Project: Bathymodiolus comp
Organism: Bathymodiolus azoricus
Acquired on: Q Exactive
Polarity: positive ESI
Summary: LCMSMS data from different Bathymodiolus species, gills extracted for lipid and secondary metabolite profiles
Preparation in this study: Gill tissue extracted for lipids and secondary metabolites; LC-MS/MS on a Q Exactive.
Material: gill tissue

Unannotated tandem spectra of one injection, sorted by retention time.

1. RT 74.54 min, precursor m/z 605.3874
Peak m/z: 605.387,216.923,80.948,90.977,226.951,206.894,158.964,248.923,128.953,62.982
Height: 1000,104,69,57,36,28,27,8,7,6

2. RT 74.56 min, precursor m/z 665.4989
Peak m/z: 148.013,558.485,540.475,130.003,559.489,90.977,226.951,541.477,158.964,198.957
Height: 1000,739,566,220,107,100,88,85,64,64

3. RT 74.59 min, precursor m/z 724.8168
Peak m/z: 468.738,482.754,90.977,454.722,576.709,226.951,590.721,562.692,158.964,504.775
Height: 1000,904,557,456,390,371,302,299,288,257

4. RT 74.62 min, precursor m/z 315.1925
Peak m/z: 254.212,254.248,269.267,163.006,255.215,102.949,240.232,144.995,66.968,270.243
Height: 1000,445,330,92,86,61,56,56,54,51

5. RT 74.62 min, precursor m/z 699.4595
Peak m/z: 669.448,699.456,668.440,90.977,226.952,653.419,158.964,271.094,639.436,216.923
Height: 1000,632,605,582,434,346,333,301,293,274

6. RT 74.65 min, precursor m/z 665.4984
Peak m/z: 148.013,558.486,540.475,130.003,90.977,559.489,226.952,158.964,541.478,198.957
Height: 1000,806,617,216,126,119,100,87,85,60

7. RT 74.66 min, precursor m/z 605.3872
Peak m/z: 605.387,216.923,90.977,80.948,158.964,226.951,206.894,128.953,248.923,545.362
Height: 1000,105,75,72,39,37,23,9,8,7

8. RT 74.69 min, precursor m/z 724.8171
Peak m/z: 482.753,468.739,90.977,454.723,226.951,562.692,504.777,576.706,158.964,80.948
Height: 1000,894,612,563,366,345,311,304,300,279

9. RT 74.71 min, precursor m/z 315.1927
Peak m/z: 254.212,254.248,269.267,163.006,102.949,270.243,255.215,144.995,116.964,84.081
Height: 1000,549,337,119,91,88,77,68,60,56

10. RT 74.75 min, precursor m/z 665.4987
Peak m/z: 148.013,558.485,540.475,130.003,90.977,559.489,226.952,541.479,198.956,158.964
Height: 1000,807,603,199,127,116,97,83,67,62

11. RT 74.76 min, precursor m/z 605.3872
Peak m/z: 605.387,216.923,80.948,90.977,226.951,158.964,206.894,248.920,582.505,82.945
Height: 1000,103,81,68,53,38,28,7,7,7

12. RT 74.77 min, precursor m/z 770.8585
Peak m/z: 226.951,482.754,496.770,184.073,468.738,90.977,158.964,216.922,498.751,80.948
Height: 1000,804,613,344,342,317,282,183,112,105
